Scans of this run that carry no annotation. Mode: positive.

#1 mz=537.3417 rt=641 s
m/z       Intensity
80.9479   4
90.9771   5
256.2664  4
264.2702  8
282.2809  14
318.7944  4
537.3440  100

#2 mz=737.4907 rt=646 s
m/z       Intensity
80.9488   47
82.9456   12
419.2559  16
420.2583  6
454.2932  6
675.4913  31
676.4958  27
677.4992  9
679.5269  44
680.5372  16
701.5133  100
702.5135  53
703.5154  6
734.4584  9
735.5004  24
735.8374  21
737.4921  24

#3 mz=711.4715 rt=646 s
m/z       Intensity
80.9485   23
82.9459   11
287.1964  10
414.3030  17
419.2608  8
653.5082  26
654.5216  22
655.5196  6
675.4984  100
676.4983  58
677.5081  16
708.1600  7
709.1508  9
711.4717  14

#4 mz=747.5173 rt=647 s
m/z       Intensity
419.2553  7
420.2568  4
676.4966  5
701.5117  100
702.5165  44
703.5176  11

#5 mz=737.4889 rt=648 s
m/z       Intensity
80.9485   7
82.9433   4
419.2558  23
420.2595  9
653.5086  6
654.5142  3
675.4948  48
676.4973  40
677.5012  10
679.5247  31
680.5343  8
681.5236  4
701.5098  100
702.5164  54
703.5190  16
735.4467  4
735.4984  6
737.4955  6

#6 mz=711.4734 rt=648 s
m/z       Intensity
80.9488   16
414.3107  5
419.2540  11
420.2568  8
653.5090  26
654.5186  14
655.5280  5
675.4963  100
676.5010  61
677.5099  11
708.1636  7
709.1652  8
709.5677  12
711.4678  12

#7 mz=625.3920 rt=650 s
m/z       Intensity
393.9715  3
477.9888  5
540.0081  12
622.0308  100
623.0339  25
625.3925  16

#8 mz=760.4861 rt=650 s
m/z       Intensity
101.0715  5
419.2531  14
420.2557  6
675.4916  3
679.5278  6
680.5316  4
701.5123  100
702.5168  59
703.5188  10
704.5183  4
727.5352  5
728.5194  3
757.4715  19
758.4738  13

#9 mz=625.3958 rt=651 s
m/z       Intensity
393.9721  3
475.9927  4
477.9923  4
540.0062  15
541.0106  3
558.0143  4
622.0308  100
623.0334  25
625.3947  17

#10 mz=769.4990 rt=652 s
m/z       Intensity
110.0723  3
111.0918  4
419.2552  14
701.5119  100
702.5164  50
703.5184  12
735.4409  3
766.5961  3

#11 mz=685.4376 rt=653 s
m/z       Intensity
683.5252  1
685.4378  100

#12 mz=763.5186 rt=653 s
m/z       Intensity
98.0704   5
101.0714  100
102.0729  8
419.2522  19
420.2549  5
679.5269  11
680.5417  3
701.5107  95
702.5161  69
703.5200  17
760.4786  6
761.4761  12

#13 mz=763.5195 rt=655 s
m/z       Intensity
101.0714  100
102.0758  10
102.0942  5
103.9532  5
419.2539  15
679.5252  5
680.5243  4
701.5129  83
702.5149  56
703.5164  11
705.5570  4
706.1358  5
727.5278  8
728.5260  5
760.4731  13
761.4706  10

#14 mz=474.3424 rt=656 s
m/z       Intensity
80.9502   2
138.9062  1
208.0438  14
209.0503  6
210.0583  2
471.3346  1
472.3198  1
474.3418  100

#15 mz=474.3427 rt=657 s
m/z       Intensity
177.0777  1
184.8904  1
208.0441  12
209.0514  8
210.0403  1
471.3376  2
472.3351  1
474.3428  100

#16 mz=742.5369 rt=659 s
m/z       Intensity
216.9210  1
218.9215  2
460.2838  19
461.2837  6
689.5063  2
701.5164  3
740.1747  5
740.5113  3
740.8441  5
742.5374  100

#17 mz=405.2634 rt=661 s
m/z       Intensity
261.1655  4
293.1304  4
405.2640  100

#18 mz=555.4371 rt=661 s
m/z       Intensity
287.1979  100
288.2005  22
301.2110  3
313.2138  12
314.2183  3
555.4360  17

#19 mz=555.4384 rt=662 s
m/z       Intensity
287.1974  100
288.2010  15
301.2095  4
313.2127  8
555.4391  16

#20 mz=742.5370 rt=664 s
m/z       Intensity
460.2814  34
461.2835  8
689.5137  4
701.5104  11
702.5236  3
740.1742  7
740.5067  7
740.8456  5
742.5369  100

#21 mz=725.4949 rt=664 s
m/z       Intensity
82.9413   6
226.9531  10
287.1990  12
555.4434  12
582.3885  7
667.5417  7
685.4411  48
686.4460  22
687.4433  8
689.5081  17
690.5173  11
723.5681  6
725.4949  100

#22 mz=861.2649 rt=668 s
m/z       Intensity
175.1351  3
351.2247  6
355.0695  3
409.2671  3
438.2800  4
467.3102  3
467.8081  3
525.3456  3
612.9073  3
737.4945  3
853.5906  3
861.2626  100

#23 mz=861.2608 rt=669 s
m/z       Intensity
355.0728  3
409.2638  7
467.3048  5
583.4019  3
583.8918  3
612.9201  3
699.4797  3
861.2634  100

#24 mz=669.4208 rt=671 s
m/z       Intensity
90.9773   7
226.9546  10
651.6967  5
667.4395  4
667.5588  17
669.4188  100

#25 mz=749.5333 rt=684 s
m/z       Intensity
329.2497  4
419.2596  9
420.2570  3
703.5262  100
704.5305  56
705.5352  15
745.8376  7

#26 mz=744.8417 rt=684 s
m/z       Intensity
82.9447   3
419.2541  9
681.5537  4
682.5527  3
703.5250  100
704.5334  29
744.8459  31

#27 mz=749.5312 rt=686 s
m/z       Intensity
419.2542  13
420.2633  5
703.5250  100
704.5312  52
705.5305  11
706.5376  3

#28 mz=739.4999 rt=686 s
m/z       Intensity
80.9492   10
82.9451   7
419.2564  11
420.2630  7
681.5466  20
682.5477  9
683.5452  4
703.5264  100
704.5304  49
705.5322  13
737.6677  3
739.4952  9

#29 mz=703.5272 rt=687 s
m/z       Intensity
281.0538  4
329.2436  3
341.0175  3
355.0693  4
419.2542  34
420.2565  12
625.4101  4
703.5234  100

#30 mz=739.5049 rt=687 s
m/z       Intensity
80.9492   16
82.9451   7
419.2562  8
681.5402  25
682.5453  14
703.5233  100
704.5278  40
705.5342  11
737.4956  3
739.5010  5

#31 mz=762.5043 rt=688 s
m/z       Intensity
419.2563  19
681.5540  6
703.5269  100
704.5297  40
705.5284  12
706.5313  3

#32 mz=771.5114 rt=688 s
m/z       Intensity
419.2544  16
703.5262  100
704.5286  48
705.5312  11
771.5127  7

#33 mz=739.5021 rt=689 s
m/z       Intensity
80.9486   18
82.9463   9
419.2536  5
681.5436  34
682.5503  15
703.5253  100
704.5334  36
705.5312  9

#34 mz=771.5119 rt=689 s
m/z       Intensity
419.2548  10
703.5246  100
704.5335  46
705.5350  8
771.5100  5

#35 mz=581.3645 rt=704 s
m/z       Intensity
313.2054  5
315.2278  5
567.3994  5
578.6697  4
581.3677  100

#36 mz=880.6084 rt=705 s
m/z       Intensity
158.9648  6
496.3324  6
554.3748  8
744.5575  16
745.5529  6
880.6096  100

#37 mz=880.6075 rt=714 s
m/z       Intensity
226.9547  6
438.2809  5
525.3390  5
880.6071  100

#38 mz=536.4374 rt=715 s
m/z       Intensity
105.0693  21
107.0828  28
121.1034  20
133.1020  44
145.1013  50
147.1164  35
157.1035  25
159.1152  33
161.1317  39
171.1189  44
175.1509  22
177.1642  29
183.1170  27
185.1349  38
197.1331  43
211.1458  19
253.1916  21
282.2813  100
283.2838  25
299.3019  32
300.3112  20
444.3790  42

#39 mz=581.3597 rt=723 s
m/z       Intensity
80.9485   4
90.9778   4
158.9634  5
184.8872  5
216.9215  9
579.3994  5
579.5298  5
581.3665  100

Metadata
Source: Homo sapiens
Mass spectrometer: maXis
Preparation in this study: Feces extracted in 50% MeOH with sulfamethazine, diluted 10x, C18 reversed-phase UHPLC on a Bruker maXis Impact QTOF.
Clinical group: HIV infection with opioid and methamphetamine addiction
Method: C18 RP-UHPLC, Bruker maXis Impact
Material: feces
Treatment: with buffer
Extract: 50% methanol
Study: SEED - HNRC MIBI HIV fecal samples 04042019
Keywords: CMI, SEED, HIV, fecal, Human
Repository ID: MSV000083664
